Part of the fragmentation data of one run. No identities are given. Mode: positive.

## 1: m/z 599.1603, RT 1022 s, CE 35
545.092 5
563.086 49
581.060 100

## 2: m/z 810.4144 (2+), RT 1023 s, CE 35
665.774 8
666.597 13
680.075 71
681.054 17
722.586 17
736.398 74
737.154 100
787.846 10
788.479 16
793.173 10
801.361 7
802.037 42
1065.400 10
1066.453 7
1164.440 31
1165.485 19
1221.506 10
1222.608 7

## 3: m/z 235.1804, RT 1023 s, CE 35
86.066 100
87.069 38
151.105 12
166.045 90

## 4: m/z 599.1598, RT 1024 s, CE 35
545.168 5
563.028 51
581.021 100

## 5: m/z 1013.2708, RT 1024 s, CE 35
289.105 6
409.128 11
416.986 6
435.175 18
558.949 9
576.915 35
578.458 5
579.107 19
704.948 8
707.048 7
722.936 17
724.362 18
724.980 100
843.034 10
844.991 14
861.054 15
866.917 59
868.017 9

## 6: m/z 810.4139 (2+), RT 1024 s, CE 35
665.799 14
666.578 10
679.875 50
680.535 42
722.301 9
723.029 14
736.295 100
737.016 98
737.933 9
788.101 27
793.160 10
801.977 21
1065.407 15
1164.492 31
1165.498 18
1166.481 7
1221.417 11
1222.508 7

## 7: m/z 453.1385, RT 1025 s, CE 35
139.066 6
163.030 4
205.113 5
249.146 9
267.092 38
285.138 100
289.154 5
301.163 12
307.066 18
313.023 11
330.977 13
349.049 11
355.040 5
373.015 17
381.177 5
399.052 12
417.109 28
434.991 78

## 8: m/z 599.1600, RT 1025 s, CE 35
478.955 4
545.162 5
563.083 51
581.039 100

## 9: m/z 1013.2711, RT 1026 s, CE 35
289.137 6
409.164 7
417.083 5
427.064 7
434.998 20
450.947 4
559.068 6
576.954 27
578.901 21
704.952 6
707.075 6
714.966 5
722.889 18
724.905 100
843.129 10
845.127 11
861.016 15
866.855 47

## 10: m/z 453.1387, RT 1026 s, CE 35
139.081 5
163.101 4
249.127 6
267.039 31
285.047 100
289.006 5
301.162 14
307.023 22
313.179 11
331.054 14
349.005 9
355.054 6
373.023 15
381.047 4
399.039 12
416.997 25
434.992 47

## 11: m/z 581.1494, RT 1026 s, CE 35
395.155 9
425.125 27
426.105 7
443.124 76
444.113 18
461.109 22
473.063 12
491.092 10
497.153 38
498.125 10
509.108 7
515.131 26
527.135 63
528.060 15
545.077 53
546.079 10
563.113 100
564.119 15

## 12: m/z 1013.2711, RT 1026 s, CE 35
435.077 11
576.888 21
577.954 25
578.976 18
580.130 19
698.273 11
707.105 12
722.854 25
724.042 29
724.986 62
726.040 67
843.246 15
844.115 23
846.089 13
861.091 17
862.032 16
866.899 84
867.935 100

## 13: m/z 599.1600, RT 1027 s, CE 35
545.227 4
563.046 52
581.031 100

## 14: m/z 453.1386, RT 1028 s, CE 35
139.128 5
249.113 7
267.049 29
285.039 100
289.114 6
301.097 12
307.078 20
309.116 4
313.087 10
331.086 12
348.980 8
355.076 5
373.116 15
381.052 6
399.093 13
417.038 21
434.980 47

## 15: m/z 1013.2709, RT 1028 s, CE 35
289.124 6
409.102 10
417.041 5
427.007 6
435.048 20
559.053 7
576.928 24
578.967 18
704.916 4
706.982 7
715.020 7
722.967 15
724.882 100
842.985 8
845.154 10
861.022 17
866.985 42
867.961 6

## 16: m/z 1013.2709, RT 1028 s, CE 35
409.171 6
417.156 5
427.109 6
435.011 16
576.960 28
578.096 8
579.014 15
704.914 5
715.000 5
722.859 17
724.238 15
724.973 100
726.031 21
843.050 7
845.141 9
860.996 14
866.963 38
867.959 15

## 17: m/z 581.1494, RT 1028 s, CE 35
395.131 11
407.234 5
425.155 32
443.101 93
461.065 23
473.135 15
485.189 5
491.088 8
497.102 47
509.214 7
515.208 29
527.133 74
545.102 61
563.057 100

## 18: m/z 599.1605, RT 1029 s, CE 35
461.080 4
479.060 4
545.120 5
563.094 52
581.053 100

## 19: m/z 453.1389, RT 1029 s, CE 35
139.150 6
249.169 7
267.059 32
285.079 100
289.076 6
301.073 12
307.121 21
309.159 4
313.098 10
331.085 13
349.083 10
355.175 5
373.043 16
381.214 4
399.005 11
416.995 22
434.983 47

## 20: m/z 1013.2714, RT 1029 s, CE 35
289.140 6
409.181 9
417.136 5
427.110 6
435.020 21
558.977 6
576.936 34
578.986 23
704.844 7
722.882 21
724.370 19
725.005 100
843.038 8
844.975 13
861.021 19
866.343 5
866.972 44
868.034 8

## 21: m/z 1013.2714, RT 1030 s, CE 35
409.001 16
435.110 12
576.959 22
577.974 12
578.993 17
579.959 11
704.903 10
706.915 13
707.992 11
722.768 22
723.922 11
724.983 62
726.025 25
843.045 13
860.994 23
861.999 11
866.925 100
868.018 43

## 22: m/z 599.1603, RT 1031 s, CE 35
545.083 5
563.095 51
581.085 100

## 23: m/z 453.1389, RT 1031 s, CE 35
139.078 5
249.069 5
267.059 30
285.027 100
289.088 5
301.095 12
307.029 24
309.103 5
313.157 10
331.069 14
349.092 9
355.051 5
373.121 15
399.055 12
417.151 22
435.010 50

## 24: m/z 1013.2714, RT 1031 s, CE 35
289.061 5
409.149 8
417.160 5
427.105 6
434.960 16
517.218 4
559.033 5
576.889 28
579.055 18
704.919 6
706.928 5
722.952 19
724.936 100
842.986 9
845.202 11
861.018 15
866.399 7
867.025 37

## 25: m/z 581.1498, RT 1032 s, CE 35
395.124 12
407.132 6
425.114 38
443.107 100
461.107 29
473.121 14
485.182 5
491.137 10
497.128 50
509.177 8
515.181 35
527.108 89
545.156 60
563.056 97

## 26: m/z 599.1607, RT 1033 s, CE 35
545.028 5
563.061 52
581.008 100

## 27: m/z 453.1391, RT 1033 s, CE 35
139.065 5
205.022 8
249.046 7
267.022 35
285.037 100
289.156 5
301.183 11
307.001 20
313.138 10
331.114 13
349.086 12
373.040 18
381.163 6
399.091 12
417.026 33
435.038 90

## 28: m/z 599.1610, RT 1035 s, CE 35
545.154 6
563.070 56
580.480 11
581.120 100

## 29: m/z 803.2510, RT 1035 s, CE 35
461.116 4
527.011 4
545.109 6
563.134 41
581.061 100
598.290 12
598.921 58

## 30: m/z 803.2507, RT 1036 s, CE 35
545.160 5
563.018 36
581.072 100
598.215 10
598.891 81

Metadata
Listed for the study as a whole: Jatropha curcas, blank sample
Acquired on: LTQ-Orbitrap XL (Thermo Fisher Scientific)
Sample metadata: organism: Jatropha curcas; isolate: KDRI2022_SE15_JC0001; tissue: fruit; dev stage: stage 1 (female flower-buds)
Dataset: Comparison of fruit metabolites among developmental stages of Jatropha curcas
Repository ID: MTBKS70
